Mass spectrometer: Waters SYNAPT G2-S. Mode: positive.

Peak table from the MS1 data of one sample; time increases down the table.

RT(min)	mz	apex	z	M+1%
11.61	823.756	1.1e3	-	-
11.61	684.471	7.7e2	-	-
11.61	885.781	7.0e2	-	-
11.61	903.821	6.7e2	-	-
11.63	834.752	6.2e2	-	-
11.63	370.355	6.1e2	-	-
11.65	911.709	9.2e2	-	-
11.65	212.092	7.5e2	-	-
11.67	900.798	1.4e3	-	-
11.67	902.811	1.3e3	-	-
11.67	148.074	8.0e2	-	-
11.67	399.355	7.8e2	-	-
11.67	960.741	7.4e2	-	-
11.67	913.721	6.7e2	-	-
11.69	814.691	1.1e3	-	-
11.69	166.117	9.3e2	-	-
11.69	917.696	7.1e2	-	-
11.70	165.077	2.0e3	-	-
11.70	908.717	7.7e2	-	-
11.70	254.115	7.4e2	-	-
11.72	509.455	1.3e3	-	-
11.72	274.177	8.7e2	-	-
11.72	136.075	8.2e2	-	-
11.74	535.471	1.6e3	-	-
11.74	125.071	1.2e3	-	-
11.74	801.645	9.6e2	-	-
11.74	820.671	8.2e2	-	-
11.74	816.655	8.0e2	-	-
11.74	179.111	7.3e2	-	-
11.74	135.078	7.0e2	-	-
11.74	938.728	6.3e2	-	-
11.75	909.780	1.5e3	-	-
11.75	927.752	7.7e2	-	-
11.75	174.102	7.1e2	-	-
11.75	903.742	7.0e2	-	-
11.75	939.753	6.6e2	-	-
11.78	521.455	9.4e2	-	-
11.78	561.487	8.8e2	-	-
11.78	191.109	8.6e2	-	-
11.78	192.088	8.4e2	-	-
11.78	886.696	7.1e2	-	-
11.78	703.429	6.2e2	-	-
11.78	817.712	6.0e2	-	-
11.80	901.801	9.4e2	-	-
11.80	920.714	8.8e2	-	-
11.80	885.779	8.1e2	-	-
11.80	365.156	7.4e2	-	-
11.80	261.145	7.1e2	-	-
11.81	391.283	1.6e3	-	-
11.81	876.797	1.2e3	-	-
11.81	139.087	1.1e3	-	-
11.81	907.715	9.9e2	-	-
11.83	169.144	2.0e3	-	-
11.83	234.171	8.6e2	-	-
11.83	910.785	6.8e2	-	-
11.83	851.786	6.1e2	-	-
11.85	553.508	1.1e3	-	-
11.85	589.518	1.0e3	-	-
11.85	910.730	9.0e2	-	-
11.85	917.704	7.2e2	-	-
11.85	789.610	7.0e2	-	-
11.85	153.077	6.8e2	-	-
11.85	831.730	6.4e2	-	-
11.87	369.351	2.4e3	-	-
11.87	179.093	1.9e3	-	-
11.87	860.710	1.6e3	-	-
11.87	313.273	7.9e2	-	-
11.87	213.088	7.5e2	-	-
11.88	137.107	1.6e3	-	-
11.88	125.091	8.4e2	-	-
11.88	194.103	8.0e2	-	-
11.88	887.707	7.6e2	-	-
11.88	547.471	6.3e2	-	-
11.88	262.177	6.2e2	-	-
11.90	382.225	2.4e3	-	-
11.90	114.103	1.8e3	-	-
11.90	245.115	1.4e3	-	-
11.90	380.223	1.4e3	-	-
11.93	207.160	9.0e2	-	-
11.93	789.599	8.4e2	-	-
11.93	228.232	7.1e2	-	-
11.93	399.249	6.8e2	-	-
11.93	207.017	6.5e2	-	-
11.94	152.094	9.0e2	-	-
11.94	787.619	8.8e2	-	-
11.94	207.136	8.5e2	-	-
11.94	870.756	8.2e2	-	-
11.94	370.354	7.4e2	-	-
11.96	141.114	8.9e2	-	-
11.96	761.570	8.2e2	-	-
11.96	207.124	8.0e2	-	-
11.96	132.056	7.6e2	-	-
11.96	118.086	7.6e2	-	-
11.96	861.712	7.3e2	-	-
11.98	443.255	2.3e3	1	33
11.98	908.773	2.1e3	-	-
11.98	195.124	1.1e3	-	-
11.98	867.685	8.6e2	-	-
11.98	789.632	8.4e2	-	-
11.98	191.105	8.3e2	-	-
11.98	239.102	5.8e2	-	-
12.00	171.149	2.2e3	-	-
12.00	747.550	1.1e3	-	-
12.00	797.740	9.3e2	-	-
12.00	907.716	8.9e2	-	-
12.01	856.742	2.2e3	-	-
12.01	206.104	1.5e3	-	-
12.01	541.120	1.3e3	-	-
12.01	631.112	1.2e3	1	59
12.01	901.726	1.0e3	-	-
12.01	813.638	8.6e2	-	-
12.01	274.177	8.1e2	-	-
12.01	247.130	7.9e2	-	-
12.01	913.767	7.3e2	-	-
12.01	903.816	7.1e2	-	-
12.01	910.789	6.3e2	-	-
12.03	281.050	1.6e3	-	-
12.03	865.723	1.5e3	-	-
12.03	150.078	8.9e2	-	-
12.03	409.183	7.9e2	-	-
12.05	900.742	1.8e3	1	64
12.05	168.113	9.4e2	-	-
12.05	503.106	9.4e2	-	-
12.05	913.758	9.4e2	-	-
12.05	236.167	8.0e2	-	-
12.05	913.720	7.0e2	-	-
12.07	823.755	1.1e3	-	-
12.07	205.109	9.3e2	-	-
12.07	133.076	8.1e2	-	-
12.09	900.749	1.6e3	1	64
12.09	383.329	8.9e2	-	-
12.09	183.124	8.7e2	-	-
12.09	242.115	8.7e2	-	-
12.11	804.499	2.1e3	2	73
12.11	812.486	1.8e3	2	99
12.11	542.344	1.5e3	-	-
12.11	802.022	1.4e3	-	-
12.11	794.034	1.2e3	-	-
12.11	791.559	1.0e3	-	-
12.13	769.545	2.7e3	2	86
12.13	527.669	2.1e3	3	72
12.13	529.321	1.5e3	-	-
12.13	887.735	1.2e3	-	-
12.13	201.112	1.0e3	-	-
12.13	268.130	8.3e2	-	-
12.14	772.021	3.0e3	2	80
12.14	774.500	1.6e3	2	96
12.14	507.667	1.6e3	3	84
12.14	911.713	1.1e3	-	-
12.14	927.763	9.1e2	-	-
12.14	903.738	8.1e2	-	-
12.14	479.186	7.8e2	-	-
12.16	512.993	2.4e3	3	93
12.16	514.646	2.3e3	3	73
12.16	519.970	2.0e3	-	-
12.16	506.015	1.8e3	-	-
12.18	499.971	2.2e3	3	82
12.18	498.318	1.9e3	3	96
12.18	911.738	1.3e3	1	62
12.18	199.180	9.8e2	-	-
12.18	885.678	8.3e2	-	-
12.19	717.007	2.0e3	2	81
12.22	694.993	2.9e3	2	85
12.22	485.296	2.0e3	-	-
12.22	705.459	1.7e3	-	-
12.22	697.471	1.6e3	-	-
12.22	761.569	7.6e2	-	-
12.24	683.444	2.5e3	-	-
12.24	675.459	2.3e3	2	89
12.25	653.444	2.6e3	2	89
12.25	274.176	7.5e2	-	-
12.27	535.471	1.6e3	-	-
12.27	383.329	7.3e2	-	-
12.27	797.740	7.0e2	-	-
12.29	631.432	2.6e3	2	82
12.29	926.758	1.8e3	-	-
12.29	191.093	1.1e3	-	-
12.31	553.509	8.8e2	-	-
12.32	609.419	2.8e3	2	63
12.32	617.406	2.7e3	-	-
12.34	587.405	2.6e3	-	-
12.34	1189.778	2.4e3	1	70
12.34	595.391	2.3e3	-	-
12.34	108.056	9.6e2	-	-
12.34	177.097	8.2e2	-	-
12.34	141.113	7.4e2	-	-
12.38	562.914	2.7e3	2	64
12.38	524.474	2.1e3	-	-
12.38	1145.750	2.1e3	-	-
12.38	573.380	1.9e3	-	-
12.38	565.393	1.4e3	-	-
12.38	346.130	1.3e3	-	-
12.38	128.961	8.1e2	-	-
12.40	275.163	2.2e3	-	-
12.40	127.148	2.0e3	-	-
12.40	540.901	1.5e3	-	-
12.40	551.365	1.0e3	-	-
12.40	425.323	8.9e2	-	-
12.42	1101.727	1.7e3	-	-
12.42	913.754	9.9e2	-	-
12.42	136.075	7.9e2	-	-
12.44	537.866	2.8e3	2	64
12.44	548.332	2.2e3	2	66
12.44	527.400	2.0e3	-	-
12.44	532.357	1.7e3	-	-
12.44	1057.700	1.3e3	-	-
12.44	824.765	9.3e2	-	-
12.45	273.166	8.5e2	-	-
12.47	518.331	1.6e3	-	-
12.47	171.978	8.5e2	-	-
12.49	576.506	1.3e3	-	-
12.49	901.758	9.3e2	-	-
12.49	192.088	8.1e2	-	-
12.49	862.783	7.4e2	-	-
12.49	677.942	7.3e2	-	-
12.51	218.139	2.6e3	-	-
12.51	222.171	1.2e3	-	-
12.51	150.078	1.0e3	-	-
12.51	143.959	1.0e3	-	-
12.51	133.075	9.2e2	-	-
12.51	789.597	7.3e2	-	-
12.53	154.116	1.2e3	-	-
12.53	207.124	7.3e2	-	-
12.55	789.631	8.8e2	-	-
12.57	152.101	1.7e3	-	-
12.57	138.066	1.4e3	-	-
12.57	901.754	1.1e3	-	-
12.57	451.155	1.1e3	-	-
12.57	365.136	8.2e2	-	-
12.57	302.078	8.2e2	-	-
12.57	913.719	6.8e2	-	-
12.58	296.295	8.1e2	-	-
12.58	787.617	8.0e2	-	-
12.58	910.740	7.7e2	-	-
12.60	816.654	1.2e3	-	-
12.60	222.135	8.3e2	-	-
12.60	109.515	7.8e2	-	-
12.60	282.145	7.5e2	-	-
12.60	688.408	6.8e2	-	-
12.62	911.710	1.1e3	-	-
12.62	194.103	8.8e2	-	-
12.62	139.087	8.3e2	-	-
12.62	644.381	7.8e2	-	-
12.62	479.186	7.8e2	-	-
12.62	495.439	7.6e2	-	-
12.63	147.066	2.3e3	-	-
12.66	154.097	1.6e3	-	-
12.66	911.739	1.3e3	-	-
12.66	913.756	9.2e2	-	-
12.66	453.785	8.8e2	-	-
12.66	277.105	8.0e2	-	-
12.66	284.161	7.5e2	-	-
12.66	561.486	6.8e2	-	-
12.66	370.355	6.6e2	-	-
12.68	637.467	1.4e3	-	-
12.69	401.152	2.5e3	-	-
12.69	746.449	1.1e3	-	-
12.69	335.125	7.1e2	-	-
12.69	910.785	6.5e2	-	-
12.71	912.747	8.0e2	-	-
12.71	825.693	7.4e2	-	-
12.71	207.137	7.2e2	-	-
12.73	199.180	9.1e2	-	-
12.73	913.728	8.5e2	-	-
12.73	787.627	7.6e2	-	-
12.73	611.903	6.5e2	-	-
12.73	151.086	6.2e2	-	-
12.75	901.801	8.5e2	-	-
12.75	249.155	7.4e2	-	-
12.75	126.067	6.6e2	-	-
12.76	927.776	7.0e2	-	-
12.81	937.719	9.9e2	-	-
12.81	606.551	6.0e2	-	-
12.82	417.125	2.1e3	-	-
12.82	457.319	1.7e3	-	-
12.82	903.819	8.3e2	-	-
12.82	870.756	7.9e2	-	-
12.82	677.941	7.1e2	-	-
12.84	141.114	1.0e3	-	-
12.84	192.088	7.8e2	-	-
12.86	191.112	7.8e2	-	-
12.86	799.675	7.3e2	-	-
12.86	885.782	6.0e2	-	-
12.88	433.330	3.1e3	1	32
12.88	789.609	7.7e2	-	-
12.88	149.107	7.2e2	-	-
12.89	663.452	2.7e3	1	40
12.89	701.407	1.8e3	-	-
12.89	275.163	8.4e2	-	-
12.89	289.180	7.6e2	-	-
12.89	637.390	7.5e2	-	-
12.89	862.783	7.4e2	-	-
12.91	685.434	1.3e3	-	-
12.91	607.388	1.1e3	-	-
12.91	703.418	9.0e2	-	-
12.91	849.771	8.6e2	-	-
12.91	179.111	8.6e2	-	-
12.91	133.076	7.6e2	-	-
12.91	234.135	7.5e2	-	-
12.93	664.446	1.3e3	-	-
12.93	521.456	9.3e2	-	-
12.93	136.075	8.8e2	-	-
12.93	349.183	8.2e2	-	-
12.95	195.160	1.1e3	-	-
12.95	911.725	1.1e3	-	-
12.95	109.515	8.8e2	-	-
12.95	282.145	8.0e2	-	-
12.95	664.938	7.7e2	-	-
12.95	810.753	7.5e2	-	-
12.95	201.090	6.8e2	-	-
12.97	389.094	3.1e3	-	-
12.97	495.439	6.4e2	-	-
12.99	208.119	1.2e3	-	-
12.99	803.697	1.1e3	-	-
12.99	383.330	8.5e2	-	-
12.99	126.066	8.0e2	-	-
12.99	648.936	7.5e2	-	-
12.99	910.787	7.1e2	-	-
13.01	650.410	1.7e3	-	-
13.01	926.765	1.4e3	-	-
13.01	193.108	1.3e3	-	-
13.01	911.750	1.2e3	-	-
13.01	787.622	1.0e3	-	-
13.01	823.758	1.0e3	-	-
13.01	162.088	9.2e2	-	-
13.01	875.787	7.0e2	-	-
13.01	370.354	6.9e2	-	-
13.01	296.295	6.2e2	-	-
13.02	191.110	9.3e2	-	-
13.02	939.732	6.8e2	-	-
13.02	148.074	6.6e2	-	-
13.02	183.160	6.3e2	-	-
13.04	160.087	1.3e3	-	-
13.04	125.091	8.4e2	-	-
13.04	746.951	7.9e2	-	-
13.06	887.743	9.8e2	-	-
13.06	177.127	7.4e2	-	-
13.06	903.740	6.8e2	-	-
13.06	725.439	5.9e2	-	-
13.07	174.078	1.9e3	-	-
13.07	927.763	1.1e3	-	-
13.07	887.715	9.2e2	-	-
13.07	212.092	8.7e2	-	-
13.07	692.961	6.8e2	-	-
13.10	155.154	1.3e3	-	-
13.10	182.141	8.8e2	-	-
13.10	913.747	8.8e2	-	-
13.10	205.109	7.9e2	-	-
13.10	226.107	7.8e2	-	-
13.10	113.107	7.0e2	-	-
13.12	874.783	1.0e3	-	-
13.12	409.183	8.2e2	-	-
13.12	365.156	7.9e2	-	-
13.12	678.444	7.6e2	-	-
13.12	286.177	6.7e2	-	-
13.14	166.097	1.5e3	-	-
13.14	228.124	1.2e3	-	-
13.14	128.118	1.1e3	-	-
13.14	209.103	9.3e2	-	-
13.14	152.094	8.2e2	-	-
13.15	139.098	3.0e3	-	-
13.15	205.145	1.3e3	-	-
13.15	887.734	1.1e3	-	-
13.15	913.723	8.3e2	-	-
13.15	156.113	7.7e2	-	-
13.15	261.182	7.4e2	-	-
13.15	139.050	7.1e2	-	-
13.15	228.232	6.1e2	-	-
13.17	656.431	6.8e2	-	-
13.17	620.529	6.6e2	-	-
13.17	232.135	6.6e2	-	-
13.19	183.124	8.0e2	-	-
13.19	703.506	8.0e2	-	-
13.20	203.105	1.8e3	-	-
13.20	150.086	1.6e3	-	-
13.20	249.157	7.1e2	-	-
13.22	121.076	1.3e3	-	-
13.22	270.145	1.1e3	-	-
13.22	939.748	9.1e2	-	-
13.22	391.093	7.3e2	-	-
13.25	208.155	2.3e3	-	-
13.25	937.739	8.7e2	-	-
13.25	960.740	7.8e2	-	-
13.25	688.407	7.0e2	-	-
13.25	912.737	6.7e2	-	-
13.25	903.816	5.8e2	-	-
13.26	111.078	1.6e3	-	-
13.26	162.079	1.4e3	-	-
13.26	260.161	1.1e3	-	-
13.26	692.961	6.7e2	-	-
13.26	142.134	6.5e2	-	-
13.26	311.257	6.3e2	-	-
13.28	164.119	3.1e3	-	-
13.28	216.124	2.5e3	-	-
13.28	313.273	9.0e2	-	-
13.28	219.174	8.9e2	-	-
13.28	210.171	7.9e2	-	-
13.28	180.150	7.8e2	-	-
13.28	119.061	6.5e2	-	-
13.28	635.500	6.4e2	-	-
